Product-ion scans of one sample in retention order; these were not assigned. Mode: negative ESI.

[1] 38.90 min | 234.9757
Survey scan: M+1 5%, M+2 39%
mass;Abundance
59.0133;100
131.9728;8
175.9626;7

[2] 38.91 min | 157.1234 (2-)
mass;Abundance
50.8406;1
57.0339;1
58.1499;1
59.0133;3
62.2915;1
63.6576;2
69.0340;2
73.2435;1
75.0084;9
84.9364;1
91.6330;2
97.0659;11
105.1257;1
107.8145;1
111.7656;2
113.0608;4
113.0973;8
114.9888;2
122.0296;2
139.0767;10
157.1235;100

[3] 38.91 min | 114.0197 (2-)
mass;Abundance
54.2856;5
59.0133;8
63.5378;5
65.6189;5
66.0009;5
66.7492;5
71.0881;5
71.7815;5
72.0087;29
72.9927;26
82.3404;5
87.2992;6
89.5005;6
91.6334;6
96.0091;100
98.7181;6
111.9619;5
112.1626;6
114.0198;54
120.9626;6

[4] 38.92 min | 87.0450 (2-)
mass;Abundance
54.5460;4
58.6756;5
62.2092;5
67.9948;6
74.6283;6
76.1952;7
77.4704;5
87.0449;100
95.7378;6

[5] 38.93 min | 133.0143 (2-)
mass;Abundance
71.0134;41
72.9927;11
89.0242;7
115.0037;100
133.0143;43

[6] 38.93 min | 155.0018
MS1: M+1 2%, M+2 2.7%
mass;Abundance
51.9598;46
59.0132;86
72.9928;65
82.0151;53
95.0503;71
99.0118;53
113.0611;100
143.0074;52
145.9446;65

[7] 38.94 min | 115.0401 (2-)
mass;Abundance
59.0133;16
71.0135;17
71.0499;100
97.0295;15
115.0401;52

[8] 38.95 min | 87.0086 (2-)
mass;Abundance
50.8302;12
61.8708;12
62.9581;11
63.0314;11
66.3987;12
67.7765;11
72.6022;15
87.0086;100
91.6337;20
96.0978;12
99.8557;12

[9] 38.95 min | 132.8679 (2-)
mass;Abundance
71.0135;44
72.9928;12
89.0243;7
115.0037;100
132.8680;69

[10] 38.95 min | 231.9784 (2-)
mass;Abundance
59.0133;100
187.9890;10

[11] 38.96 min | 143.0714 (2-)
mass;Abundance
51.7631;5
57.0340;13
57.5126;5
59.0133;44
62.4240;6
70.6503;5
71.0499;11
73.0291;15
74.9899;5
80.9565;6
83.0500;25
83.2215;6
91.4614;6
91.6330;6
96.1328;7
97.0660;9
99.0451;10
99.0815;40
109.2299;5
113.8611;5
121.7953;6
125.0609;34
133.3878;6
143.0714;100
144.9484;7
150.2909;7
159.9928;6
161.3837;6

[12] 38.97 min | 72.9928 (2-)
mass;Abundance
55.8911;1
60.2587;1
72.9928;100
79.8663;1
81.7047;1

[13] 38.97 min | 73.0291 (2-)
mass;Abundance
50.6592;1
58.8050;1
63.3860;1
66.0395;1
67.7918;1
69.4923;1
71.0667;1
73.0291;100
78.3391;1
86.1063;1

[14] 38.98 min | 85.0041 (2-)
mass;Abundance
53.0467;2
53.1656;1
53.9597;1
57.9928;4
85.0042;100
93.9829;2
95.8056;2

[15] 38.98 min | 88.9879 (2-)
mass;Abundance
50.7578;6
59.0133;100
60.9926;67
61.8082;6
70.1321;6
71.0134;7
78.5434;6
79.1717;7
88.9879;27

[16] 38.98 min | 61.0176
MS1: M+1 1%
mass;Abundance
60.9881;9
60.9926;4
61.0176;100

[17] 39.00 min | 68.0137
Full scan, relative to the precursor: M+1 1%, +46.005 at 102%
mass;Abundance
50.0030;59
68.0138;100

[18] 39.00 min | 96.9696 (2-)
mass;Abundance
78.9588;100
96.9696;21

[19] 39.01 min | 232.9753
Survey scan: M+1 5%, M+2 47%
mass;Abundance
59.0133;100
188.9857;6

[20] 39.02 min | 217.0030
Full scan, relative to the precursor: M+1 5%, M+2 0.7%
mass;Abundance
59.0133;100
174.9926;40
217.0034;8

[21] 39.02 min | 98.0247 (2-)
mass;Abundance
51.5244;1
51.9096;1
61.3548;1
63.3112;1
63.9420;1
65.7062;1
67.8143;1
71.0134;1
95.7331;1
98.0248;100

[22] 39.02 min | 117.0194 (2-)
mass;Abundance
73.0291;100
99.0088;10
117.0194;23

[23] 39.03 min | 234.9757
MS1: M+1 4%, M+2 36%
mass;Abundance
59.0133;100
131.9728;11
175.9625;6

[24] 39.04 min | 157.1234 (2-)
mass;Abundance
50.9759;1
59.0133;3
63.4109;1
66.1244;1
75.0084;9
78.4735;1
91.6329;2
91.8777;1
97.0659;11
97.2954;1
100.6396;1
113.0609;3
113.0971;8
114.9887;2
128.5118;1
132.1047;2
137.8415;2
139.0766;9
157.1235;100
175.2785;2

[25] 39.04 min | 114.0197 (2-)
mass;Abundance
55.1998;4
72.0087;8
72.9927;22
74.4776;4
96.0090;100
104.5281;4
114.0196;43
117.2461;4
133.4100;5

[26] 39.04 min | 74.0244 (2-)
mass;Abundance
56.8816;4
57.9928;58
58.0054;11
66.9049;4
67.6532;4
69.3960;4
74.0244;100
93.7471;4

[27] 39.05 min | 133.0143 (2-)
mass;Abundance
71.0135;47
72.9927;11
89.0243;8
115.0037;100
133.0143;47

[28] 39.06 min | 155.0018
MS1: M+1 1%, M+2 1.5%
mass;Abundance
59.0133;95
78.9586;91
83.0500;99
111.0449;100
113.0610;86
151.8278;88

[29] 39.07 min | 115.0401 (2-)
mass;Abundance
59.0133;18
71.0135;14
71.0498;100
97.0294;19
115.0401;61

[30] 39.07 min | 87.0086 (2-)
mass;Abundance
50.6678;8
51.1851;8
53.7692;10
54.4592;9
54.5058;10
60.3819;10
63.6860;9
64.8184;11
64.9180;10
65.0243;9
66.0755;8
67.1523;10
67.7874;9
72.7105;9
73.1381;9
85.3413;10
87.0086;100
95.3071;11
95.3844;10

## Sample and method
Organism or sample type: Mus musculus
Mass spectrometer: Thermo Exactive Plus Orbitrap
Method: HILIC, negative mode
Material: bone marrow-derived macrophages
Genotype: wild type
Time: 9 h
Treatment: cystine starvation
Sample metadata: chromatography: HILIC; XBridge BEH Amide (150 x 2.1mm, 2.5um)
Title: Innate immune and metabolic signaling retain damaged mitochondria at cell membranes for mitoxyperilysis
